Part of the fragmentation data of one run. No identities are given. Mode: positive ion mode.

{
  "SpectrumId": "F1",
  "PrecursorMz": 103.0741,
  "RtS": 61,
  "mz_array": [103.0745,97.0295,88.0203,87.0413,84.9609,79.0160],
  "intensity_array": [999,63,77,82,66,20]
}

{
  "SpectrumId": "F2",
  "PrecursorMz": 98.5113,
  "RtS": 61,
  "mz_array": [96.0090,95.0087,88.0032,87.0039,86.0044,82.0625],
  "intensity_array": [999,83,150,645,93,54]
}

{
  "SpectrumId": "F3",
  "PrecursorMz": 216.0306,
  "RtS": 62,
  "mz_array": [216.0294,176.0582,174.0887,173.0791,167.0004,155.0698,136.0361,131.9740,114.9607,113.9606],
  "intensity_array": [999,86,95,360,78,107,84,315,111,134]
}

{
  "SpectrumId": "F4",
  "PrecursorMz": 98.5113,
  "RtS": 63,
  "mz_array": [96.0082,87.0038,84.0067,77.9967],
  "intensity_array": [775,999,239,122]
}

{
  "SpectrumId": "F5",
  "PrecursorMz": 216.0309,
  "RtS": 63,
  "mz_array": [216.0298,211.0249,208.0365,193.0154,182.0887,174.9951,147.0081,131.9739,129.1010,113.9621],
  "intensity_array": [999,176,120,272,118,115,257,235,108,110]
}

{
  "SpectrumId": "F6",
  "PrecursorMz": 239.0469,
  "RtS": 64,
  "mz_array": [235.0481,234.0471,217.0338,216.0302,215.0455,212.0338,211.0263,198.0223,193.0125,133.0839],
  "intensity_array": [57,82,74,999,67,73,86,151,177,105]
}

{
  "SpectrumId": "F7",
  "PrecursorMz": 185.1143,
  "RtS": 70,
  "mz_array": [185.1130,181.9772,181.9502,164.0963,161.1087,130.0269,121.0660,117.9770,116.9702,90.0831],
  "intensity_array": [999,123,189,97,79,198,126,225,108,83]
}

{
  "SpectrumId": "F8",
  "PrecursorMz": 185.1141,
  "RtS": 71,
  "mz_array": [185.1121,181.9534,177.0198,161.9156,160.9688,159.9657,139.0412,117.9785,116.9721,114.9654],
  "intensity_array": [999,110,85,73,82,92,90,116,76,90]
}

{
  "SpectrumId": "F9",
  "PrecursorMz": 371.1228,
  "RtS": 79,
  "mz_array": [371.1251,353.1135,335.1044,291.1145,265.0626,237.0670,209.0709,179.0621,140.0484,86.0971],
  "intensity_array": [538,999,558,200,112,82,81,82,103,88]
}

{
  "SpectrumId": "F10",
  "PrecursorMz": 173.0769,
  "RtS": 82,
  "mz_array": [173.0760,161.0890,159.0777,150.0136,149.9456,145.0761,142.9579,123.0414,109.1023,97.9894],
  "intensity_array": [999,215,148,659,175,414,148,145,209,370]
}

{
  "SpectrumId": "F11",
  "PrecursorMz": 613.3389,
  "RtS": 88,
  "mz_array": [613.3414,611.3065,610.3113,393.2230,339.1887,309.1844,274.1801,273.1845,231.1808,134.0619],
  "intensity_array": [999,44,132,25,30,34,25,47,28,27]
}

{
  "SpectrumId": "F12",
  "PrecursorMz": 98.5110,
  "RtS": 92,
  "mz_array": [96.0077,95.0108,90.9407,88.0206,88.0031,87.9292,87.0046],
  "intensity_array": [999,102,51,73,79,81,511]
}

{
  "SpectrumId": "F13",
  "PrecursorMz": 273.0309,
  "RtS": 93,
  "mz_array": [268.0208,251.0164,250.0167,206.0266,188.0143,183.0091,164.9976,137.0585,113.9611,91.0532],
  "intensity_array": [132,147,393,252,161,427,999,191,174,384]
}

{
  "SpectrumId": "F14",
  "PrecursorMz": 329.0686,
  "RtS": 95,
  "mz_array": [329.0722,327.0316,309.0186,259.9818,229.0360,208.9904,186.9345,183.0035,164.9972,91.0534],
  "intensity_array": [999,471,490,399,691,593,300,304,547,566]
}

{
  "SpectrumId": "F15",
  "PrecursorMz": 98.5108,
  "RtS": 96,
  "mz_array": [98.5085,96.0078,95.5105,87.0032],
  "intensity_array": [180,999,180,979]
}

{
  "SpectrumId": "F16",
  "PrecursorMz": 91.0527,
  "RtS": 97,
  "mz_array": [91.0522,88.0228,87.0055,79.0216],
  "intensity_array": [999,129,82,69]
}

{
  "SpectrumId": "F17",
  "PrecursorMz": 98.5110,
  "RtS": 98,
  "mz_array": [96.0085,90.9464,88.0219,87.0040,86.0050,78.0310],
  "intensity_array": [784,164,203,999,116,94]
}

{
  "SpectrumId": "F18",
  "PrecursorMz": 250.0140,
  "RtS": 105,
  "mz_array": [250.0178,188.1313,183.0071,182.0029,169.0156,164.9970,162.1373,134.0983,131.9736,91.0553],
  "intensity_array": [226,181,260,317,151,999,177,151,513,234]
}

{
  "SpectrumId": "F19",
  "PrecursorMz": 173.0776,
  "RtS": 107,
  "mz_array": [173.0787,167.9469,162.0743,155.9768,150.0775,150.0146,147.0800,145.0735,127.1066,102.9666],
  "intensity_array": [999,198,170,266,321,361,230,166,151,159]
}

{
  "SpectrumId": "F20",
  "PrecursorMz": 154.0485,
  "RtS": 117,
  "mz_array": [154.0459,136.0380,132.9547,131.9742,113.9567,109.0306,81.0657],
  "intensity_array": [999,363,132,194,145,140,149]
}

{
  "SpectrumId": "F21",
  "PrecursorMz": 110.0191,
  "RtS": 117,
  "mz_array": [105.0138,101.1217,99.9466,99.0125,97.9357,97.0063,96.0096,95.0121,87.0022,86.0064],
  "intensity_array": [199,111,84,82,84,162,999,124,576,202]
}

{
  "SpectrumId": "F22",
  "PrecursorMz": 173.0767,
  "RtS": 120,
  "mz_array": [173.0755,150.0146,145.0783,132.9588,130.9655,122.0176,120.9793,108.9590,85.9462,84.9588],
  "intensity_array": [999,145,163,151,104,223,110,122,145,94]
}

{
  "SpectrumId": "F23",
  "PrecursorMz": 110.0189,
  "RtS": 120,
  "mz_array": [107.0190,105.0138,100.0147,96.0084,95.0096,90.9471,88.0028,87.0814,87.0034,86.9657],
  "intensity_array": [96,424,112,999,82,157,96,132,584,64]
}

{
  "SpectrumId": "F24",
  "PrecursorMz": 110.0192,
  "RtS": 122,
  "mz_array": [106.0141,105.0118,99.0108,98.9172,96.0078,95.0104,90.9497,87.0046,77.9971],
  "intensity_array": [124,491,290,61,999,135,135,850,105]
}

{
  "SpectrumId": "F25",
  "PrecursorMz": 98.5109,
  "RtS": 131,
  "mz_array": [96.0079,95.0082,87.0035],
  "intensity_array": [759,42,999]
}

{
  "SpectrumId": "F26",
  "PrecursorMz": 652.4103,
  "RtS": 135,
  "mz_array": [652.4133,637.3937,636.3862,635.3848,221.1360,177.1126,133.0847,107.0665,89.0588,87.0421],
  "intensity_array": [765,123,319,933,147,242,934,98,999,101]
}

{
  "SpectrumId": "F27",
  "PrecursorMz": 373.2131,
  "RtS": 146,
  "mz_array": [371.1216,353.1102,287.1471,221.1347,188.0976,177.1109,166.0889,144.0760,133.0837,89.0588],
  "intensity_array": [164,103,91,127,163,327,87,360,389,999]
}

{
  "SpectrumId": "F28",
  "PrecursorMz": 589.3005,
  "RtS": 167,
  "mz_array": [589.3029,587.2881,344.1678,343.1630,225.1372,211.1232,164.0687,136.0747,133.0851,89.0591],
  "intensity_array": [592,62,209,999,62,85,78,70,67,50]
}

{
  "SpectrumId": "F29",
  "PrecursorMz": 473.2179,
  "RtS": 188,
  "mz_array": [473.2188,471.3012,471.2023,440.2146,413.1938,159.1165,143.0824,135.1145,128.0601,95.0484],
  "intensity_array": [649,737,476,999,638,575,686,501,575,822]
}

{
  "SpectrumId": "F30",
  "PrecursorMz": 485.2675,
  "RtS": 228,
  "mz_array": [485.2674,426.1956,163.1145,162.1109],
  "intensity_array": [113,141,57,999]
}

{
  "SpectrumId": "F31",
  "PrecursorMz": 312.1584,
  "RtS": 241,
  "mz_array": [312.1602,228.0690,227.0706,199.0732,197.0602,169.0629,165.1305,141.0696,131.0484,112.0759],
  "intensity_array": [708,224,999,328,122,600,85,865,107,496]
}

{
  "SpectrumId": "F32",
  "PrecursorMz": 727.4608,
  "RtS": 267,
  "mz_array": [727.4601,725.3709,724.3945,665.3458,641.3509,605.3335,545.3062,485.2873,287.1436,177.1102],
  "intensity_array": [999,201,16,37,25,21,27,38,21,16]
}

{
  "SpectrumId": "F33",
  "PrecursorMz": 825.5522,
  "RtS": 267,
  "mz_array": [825.5540,823.4127,822.6107,821.6060,804.5759,763.3882,703.3641,583.3267,133.0825,89.0574],
  "intensity_array": [999,48,19,20,8,7,11,6,7,15]
}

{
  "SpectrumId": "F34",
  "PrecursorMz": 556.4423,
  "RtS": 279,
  "mz_array": [556.4426,540.4169,539.4147,371.2287,301.2720,257.2450,213.2210,177.1100,133.0847,89.0589],
  "intensity_array": [522,221,999,246,193,322,224,563,828,636]
}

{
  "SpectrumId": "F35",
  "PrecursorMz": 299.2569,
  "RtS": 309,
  "mz_array": [299.2585,254.2850,253.2496,245.2229,141.1255,123.1159,107.0847,97.0990,83.0846,81.0690],
  "intensity_array": [999,374,675,336,765,455,415,377,480,753]
}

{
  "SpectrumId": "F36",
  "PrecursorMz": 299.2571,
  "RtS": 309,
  "mz_array": [299.2584,281.2459,253.2517,245.2240,141.1260,133.1010,123.1165,111.1161,97.0989,81.0689],
  "intensity_array": [995,267,902,227,999,229,340,335,344,568]
}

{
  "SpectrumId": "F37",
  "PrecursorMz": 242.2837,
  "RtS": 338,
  "mz_array": [242.2836,85.0999],
  "intensity_array": [999,24]
}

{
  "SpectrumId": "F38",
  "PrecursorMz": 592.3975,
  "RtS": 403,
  "mz_array": [418.3699,417.3675,416.3649,191.1062,152.0793,151.0745,150.0665],
  "intensity_array": [49,250,999,104,72,561,119]
}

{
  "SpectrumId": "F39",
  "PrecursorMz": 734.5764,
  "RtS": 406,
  "mz_array": [573.5287,572.5258,555.5166,554.5161,536.5035,304.2661,300.2866,282.2785,264.2693,252.2659],
  "intensity_array": [364,999,130,365,140,77,151,612,245,131]
}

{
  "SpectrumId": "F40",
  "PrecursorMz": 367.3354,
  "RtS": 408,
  "mz_array": [367.3368,365.2834,147.1170,145.0971,143.0845,133.0997,131.0837,107.0861,105.0660,81.0689],
  "intensity_array": [999,160,161,98,108,149,106,141,90,135]
}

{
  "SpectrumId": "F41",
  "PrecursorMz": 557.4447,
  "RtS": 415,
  "mz_array": [557.4390,539.4396,241.2511,175.1433,157.0924,121.0979,119.0841,109.0987,95.0837,81.0690],
  "intensity_array": [999,25,20,23,22,24,31,43,21,45]
}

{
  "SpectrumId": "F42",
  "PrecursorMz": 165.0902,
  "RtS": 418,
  "mz_array": [165.0882,137.1001,122.0744,81.0663],
  "intensity_array": [999,489,270,190]
}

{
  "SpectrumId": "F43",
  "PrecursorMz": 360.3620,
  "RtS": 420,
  "mz_array": [360.3638,356.0309,269.3081,268.3015,249.2661,178.1232,149.1404,119.0829,91.0524,85.0819],
  "intensity_array": [999,16,21,148,19,17,17,29,185,17]
}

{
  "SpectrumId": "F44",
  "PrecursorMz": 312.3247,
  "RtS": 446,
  "mz_array": [312.3286,310.1414,227.0198,184.1122,175.1523,169.1249,133.0970,127.0405,123.0792,86.1011],
  "intensity_array": [999,123,79,104,73,95,98,123,59,70]
}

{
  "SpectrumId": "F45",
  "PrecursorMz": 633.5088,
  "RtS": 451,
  "mz_array": [633.5089,631.4919,630.5002,615.4961,541.4609,274.2254,133.1001,123.1168,95.0844,81.0704],
  "intensity_array": [999,168,127,165,132,108,187,92,102,97]
}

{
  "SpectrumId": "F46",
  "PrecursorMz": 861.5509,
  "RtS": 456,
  "mz_array": [637.3011,581.2415,528.3023,527.2992,472.2378,471.2368,429.3745,415.1769,219.1748,163.1108],
  "intensity_array": [265,252,323,661,219,561,433,482,258,999]
}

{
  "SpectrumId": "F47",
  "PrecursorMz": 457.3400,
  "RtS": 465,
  "mz_array": [457.3422,455.4017,455.3257,440.3556,353.3428,337.2132,270.2859,243.1158,144.1016,83.0807],
  "intensity_array": [999,37,88,41,39,37,38,38,39,41]
}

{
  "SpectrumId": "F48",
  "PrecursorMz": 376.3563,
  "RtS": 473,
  "mz_array": [376.3566,358.3644,265.1988,250.2460,233.0921,221.1628,166.1209,145.1026,109.0991,83.0843],
  "intensity_array": [999,110,110,99,85,115,88,91,77,74]
}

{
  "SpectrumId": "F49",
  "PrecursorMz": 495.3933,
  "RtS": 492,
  "mz_array": [495.3977,492.4805,267.1686,265.2690,264.2690,236.2372,116.9926,98.9826,85.1018],
  "intensity_array": [122,46,47,41,58,124,71,999,44]
}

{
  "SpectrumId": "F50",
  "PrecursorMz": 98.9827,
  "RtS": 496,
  "mz_array": [98.9822,80.9723],
  "intensity_array": [999,233]
}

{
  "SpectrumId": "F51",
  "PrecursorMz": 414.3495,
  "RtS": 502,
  "mz_array": [414.3473,205.1235,191.1038,164.0800,152.0785,151.0745,150.0656,123.0784,122.0710],
  "intensity_array": [851,60,106,44,88,999,134,140,52]
}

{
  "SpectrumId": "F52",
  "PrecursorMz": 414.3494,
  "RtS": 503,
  "mz_array": [414.3488,412.3785,205.1241,191.1050,163.0766,152.0805,151.0740,150.0679,123.0798,122.0722],
  "intensity_array": [999,54,50,172,35,75,750,115,134,36]
}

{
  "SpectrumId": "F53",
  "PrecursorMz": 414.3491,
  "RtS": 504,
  "mz_array": [414.3489,412.3682,191.1072,177.0874,175.1145,165.0865,152.0792,151.0750,150.0663,123.0788],
  "intensity_array": [999,118,181,82,51,59,133,895,95,60]
}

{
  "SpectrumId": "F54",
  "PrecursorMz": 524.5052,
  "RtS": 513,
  "mz_array": [507.5021,506.4934,488.4751,476.4845,268.2639,265.2696,264.2671,251.2545,250.2520,238.2509],
  "intensity_array": [94,377,56,53,198,49,72,157,999,79]
}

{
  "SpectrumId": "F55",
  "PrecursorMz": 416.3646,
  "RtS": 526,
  "mz_array": [416.3661,205.1198,191.1057,177.0893,152.0816,151.0741,150.0673,123.0793,122.0714],
  "intensity_array": [999,65,180,59,117,854,125,109,96]
}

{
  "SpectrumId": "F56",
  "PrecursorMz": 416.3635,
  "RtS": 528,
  "mz_array": [416.3639,205.1207,191.1053,177.0897,152.0787,151.0740,150.0666,123.0789,122.0716],
  "intensity_array": [999,45,115,50,66,579,106,47,28]
}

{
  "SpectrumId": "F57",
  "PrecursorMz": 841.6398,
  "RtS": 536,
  "mz_array": [841.6400,838.6888,837.6892,682.6396,311.2969,284.2675,283.2647,256.2363,255.2309,227.1981],
  "intensity_array": [999,18,31,8,12,28,39,23,58,12]
}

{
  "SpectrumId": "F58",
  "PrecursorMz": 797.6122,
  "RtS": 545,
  "mz_array": [797.6130,794.6722,793.6655,312.2961,284.2698,283.2605,256.2368,255.2341,227.2004,117.0892],
  "intensity_array": [999,9,13,6,9,22,16,19,10,6]
}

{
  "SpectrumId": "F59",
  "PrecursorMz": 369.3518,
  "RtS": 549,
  "mz_array": [369.3519,287.2736,175.1467,161.1308,149.1302,147.1164,135.1162,119.0842,109.0995,81.0692],
  "intensity_array": [999,86,163,196,98,310,125,90,98,111]
}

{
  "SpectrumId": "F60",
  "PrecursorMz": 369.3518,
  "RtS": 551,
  "mz_array": [369.3526,175.1474,161.1315,147.1162,135.1153,123.1167,121.0991,109.1006,95.0850,81.0696],
  "intensity_array": [999,143,331,383,164,96,108,220,200,159]
}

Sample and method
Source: Homo sapiens
Instrument: maXis
Material: feces (swab extract)
Extract: 90% ethanol
Title: AMG 500 09202016
